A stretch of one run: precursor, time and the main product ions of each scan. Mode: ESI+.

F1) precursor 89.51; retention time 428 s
```
(87.0045 | 100),
(87.5063 | 2)
```

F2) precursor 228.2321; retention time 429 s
```
(228.2320 | 100),
(84.0813 | 16),
(83.0861 | 11),
(97.1017 | 8),
(210.2213 | 5),
(95.0860 | 4),
(98.0969 | 2),
(81.0704 | 2),
(109.1014 | 2),
(175.1481 | 2),
(111.1171 | 1),
(85.1015 | 1)
```

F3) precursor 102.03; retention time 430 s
```
(88.0236 | 100),
(90.0011 | 41),
(84.0529 | 14),
(99.0065 | 12)
```

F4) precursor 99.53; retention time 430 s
```
(88.0047 | 100),
(97.0099 | 28),
(81.0704 | 11),
(83.0861 | 8)
```

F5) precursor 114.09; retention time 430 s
```
(114.0916 | 100),
(90.9481 | 27),
(96.0812 | 4),
(91.0014 | 4),
(91.0579 | 1),
(97.0650 | 1),
(86.0607 | 1),
(83.0859 | 1),
(108.9582 | 1),
(81.9965 | 1)
```

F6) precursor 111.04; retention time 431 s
```
(88.0047 | 100),
(97.0099 | 28),
(87.0045 | 2),
(98.9618 | 1),
(93.0701 | 1)
```

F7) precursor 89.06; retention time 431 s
```
(87.0046 | 100),
(86.5059 | 5)
```

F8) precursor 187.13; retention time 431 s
```
(88.0220 | 100),
(187.1264 | 73),
(116.9519 | 39),
(117.9599 | 21),
(119.9753 | 18),
(83.0860 | 18),
(118.9676 | 17),
(163.9651 | 12),
(134.9624 | 11),
(145.9536 | 3),
(135.9703 | 3),
(109.1013 | 3),
(81.8668 | 3)
```

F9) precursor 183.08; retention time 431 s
```
(105.0339 | 100),
(113.9640 | 77),
(183.0803 | 27),
(141.9586 | 25),
(155.9746 | 17),
(159.9691 | 14),
(131.9743 | 12),
(177.9565 | 9),
(102.9485 | 6),
(137.9643 | 5),
(90.9482 | 5),
(97.9691 | 4),
(114.9485 | 4),
(148.9767 | 2),
(95.0862 | 2),
(130.9664 | 2),
(109.1016 | 2),
(88.9326 | 2),
(132.9591 | 2),
(89.9406 | 2),
(137.0966 | 2),
(96.9378 | 2),
(159.9458 | 1),
(106.9429 | 1),
(85.1019 | 1),
(84.9383 | 1),
(118.9675 | 1),
(95.0496 | 1),
(123.0808 | 1),
(116.9171 | 1),
(151.1712 | 1)
```

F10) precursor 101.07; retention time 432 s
```
(83.0497 | 100),
(101.0714 | 98),
(89.0025 | 70),
(98.0077 | 26),
(90.0015 | 13),
(99.0064 | 7),
(84.0894 | 6)
```

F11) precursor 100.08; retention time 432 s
```
(100.0761 | 100),
(83.0861 | 13),
(89.0024 | 11),
(88.0047 | 6),
(98.0077 | 3),
(97.0099 | 2),
(82.0739 | 1)
```

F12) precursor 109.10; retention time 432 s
```
(109.1015 | 100),
(86.0069 | 65),
(81.0704 | 33),
(107.0856 | 3),
(95.0120 | 3),
(102.0695 | 2),
(81.0341 | 2),
(88.9525 | 2)
```

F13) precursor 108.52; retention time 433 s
```
(86.0069 | 100),
(81.0704 | 30),
(85.0074 | 27),
(95.0119 | 6),
(80.0581 | 6)
```

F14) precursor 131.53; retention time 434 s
```
(88.0048 | 100),
(97.0099 | 30),
(115.9643 | 22),
(121.9664 | 15),
(86.0969 | 6),
(90.9036 | 6),
(116.9721 | 5),
(103.9560 | 3),
(113.9640 | 3),
(100.0142 | 1)
```

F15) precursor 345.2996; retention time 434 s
```
(95.0859 | 100),
(81.0704 | 65),
(109.1014 | 64),
(97.1015 | 62),
(83.0861 | 54),
(327.2890 | 48),
(123.1169 | 34),
(85.1016 | 31),
(111.1170 | 19),
(137.1324 | 17),
(271.2625 | 10),
(151.1480 | 9),
(165.1636 | 4),
(125.1327 | 4),
(85.0654 | 3),
(103.0754 | 2),
(99.0807 | 2),
(135.1165 | 2),
(89.0601 | 1),
(179.1798 | 1),
(235.2418 | 1)
```

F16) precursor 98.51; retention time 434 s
```
(87.0045 | 100),
(90.9481 | 12),
(96.0098 | 8),
(81.0705 | 7)
```

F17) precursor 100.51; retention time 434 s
```
(89.0025 | 100),
(83.0861 | 37),
(98.0078 | 32),
(83.0497 | 18)
```

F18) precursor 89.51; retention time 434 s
```
(87.0046 | 100),
(87.5062 | 3),
(86.5061 | 2)
```

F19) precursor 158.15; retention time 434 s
```
(158.1539 | 100),
(102.0918 | 24)
```

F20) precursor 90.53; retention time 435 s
```
(88.0048 | 100),
(84.9463 | 9)
```

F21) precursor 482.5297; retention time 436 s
```
(482.5293 | 100),
(464.5196 | 13),
(254.2838 | 11),
(258.2785 | 5),
(282.3145 | 2),
(85.1019 | 1),
(226.2525 | 1),
(136.9586 | 1),
(341.0047 | 1),
(93.1098 | 1),
(141.0756 | 1)
```

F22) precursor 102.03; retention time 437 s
```
(88.0237 | 100),
(90.0014 | 63),
(84.0530 | 12),
(91.0015 | 11)
```

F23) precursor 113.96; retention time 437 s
```
(90.9482 | 100),
(113.9639 | 60),
(91.0011 | 32),
(96.0810 | 25),
(91.0579 | 5),
(97.0654 | 4),
(100.0060 | 4),
(86.0609 | 4),
(86.0966 | 4),
(90.0016 | 3),
(83.0865 | 3)
```

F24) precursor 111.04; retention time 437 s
```
(88.0048 | 100),
(97.0100 | 31),
(98.9617 | 2),
(87.0046 | 2),
(106.0150 | 1)
```

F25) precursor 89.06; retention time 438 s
```
(87.0046 | 100),
(86.0071 | 1)
```

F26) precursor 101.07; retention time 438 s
```
(101.0714 | 100),
(83.0497 | 98),
(89.0025 | 80),
(98.0077 | 31),
(90.0013 | 18),
(84.0896 | 12),
(84.0443 | 4),
(99.0065 | 4)
```

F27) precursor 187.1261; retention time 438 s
```
(88.0220 | 100),
(187.1260 | 73),
(116.9519 | 33),
(117.9598 | 21),
(118.9677 | 17),
(119.9751 | 16),
(134.9623 | 15),
(83.0860 | 13),
(163.9645 | 11),
(145.9543 | 6),
(142.0692 | 4),
(96.9841 | 2)
```

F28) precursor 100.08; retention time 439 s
```
(100.0761 | 100),
(83.0861 | 14),
(89.0024 | 14),
(88.0047 | 8),
(98.0078 | 4),
(97.0101 | 2),
(82.0655 | 1)
```

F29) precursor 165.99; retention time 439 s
```
(124.0871 | 100),
(115.9643 | 28),
(142.9669 | 9),
(125.0711 | 8),
(116.9723 | 6),
(138.0806 | 6),
(84.0450 | 6),
(120.0809 | 3),
(133.9740 | 2),
(85.0339 | 1),
(125.0820 | 1)
```

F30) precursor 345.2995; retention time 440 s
```
(95.0860 | 100),
(81.0705 | 59),
(109.1016 | 54),
(97.1016 | 52),
(83.0861 | 49),
(327.2889 | 44),
(85.1018 | 30),
(123.1169 | 29),
(111.1171 | 18),
(137.1326 | 13),
(271.2627 | 5),
(165.1644 | 4),
(151.1479 | 4),
(179.1785 | 3),
(297.1585 | 2),
(139.0907 | 2)
```

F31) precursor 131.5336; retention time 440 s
```
(88.0048 | 100),
(97.0100 | 31),
(115.9643 | 27),
(121.9663 | 17),
(86.0971 | 8),
(90.9040 | 7),
(116.9723 | 5),
(103.9562 | 3),
(100.0144 | 2),
(113.9640 | 1),
(106.0147 | 1),
(87.0048 | 1)
```

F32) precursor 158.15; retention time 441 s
```
(158.1539 | 100),
(102.0917 | 25),
(116.1076 | 1),
(88.1125 | 1)
```

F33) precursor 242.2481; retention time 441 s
```
(242.2477 | 100),
(84.0814 | 13),
(83.0860 | 11),
(97.1016 | 8),
(224.2375 | 3),
(98.0972 | 3),
(95.0859 | 3),
(85.1015 | 3),
(171.1875 | 2),
(130.1585 | 2),
(81.0704 | 2),
(91.0550 | 2),
(210.8012 | 2),
(163.8546 | 2),
(109.8821 | 2)
```

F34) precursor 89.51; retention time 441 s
```
(87.0046 | 100),
(87.5055 | 3)
```

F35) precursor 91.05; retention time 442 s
```
(89.0024 | 100),
(88.0047 | 99),
(86.9418 | 10),
(84.9461 | 9)
```

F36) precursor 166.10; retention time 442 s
```
(124.0871 | 100),
(166.0974 | 51),
(115.9643 | 31),
(138.0809 | 11),
(125.0712 | 10),
(142.9668 | 8),
(84.0449 | 6),
(120.0811 | 5),
(116.9724 | 3),
(125.0826 | 2),
(133.9750 | 2),
(148.0868 | 2),
(107.0493 | 1)
```

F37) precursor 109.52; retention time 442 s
```
(87.0045 | 100),
(86.0067 | 7),
(81.0704 | 5),
(90.9482 | 4),
(96.0099 | 4),
(85.0072 | 4)
```

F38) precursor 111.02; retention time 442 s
```
(88.0047 | 100),
(97.0099 | 29),
(98.9619 | 2),
(87.0045 | 2)
```

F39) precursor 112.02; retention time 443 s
```
(89.0024 | 100),
(98.0076 | 32),
(88.0047 | 7)
```

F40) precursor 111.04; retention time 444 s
```
(88.0047 | 100),
(97.0099 | 31),
(98.9617 | 2),
(87.0045 | 1),
(106.0153 | 1)
```

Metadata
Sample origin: Streptomyces albus
MS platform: Q Exactive
Preparation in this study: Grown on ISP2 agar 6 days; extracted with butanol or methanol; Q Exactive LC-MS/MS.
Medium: ISP2 agar
Time: 6 days
Strain: J1074
Extract: methanol
Data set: Streptomyces albus J1074
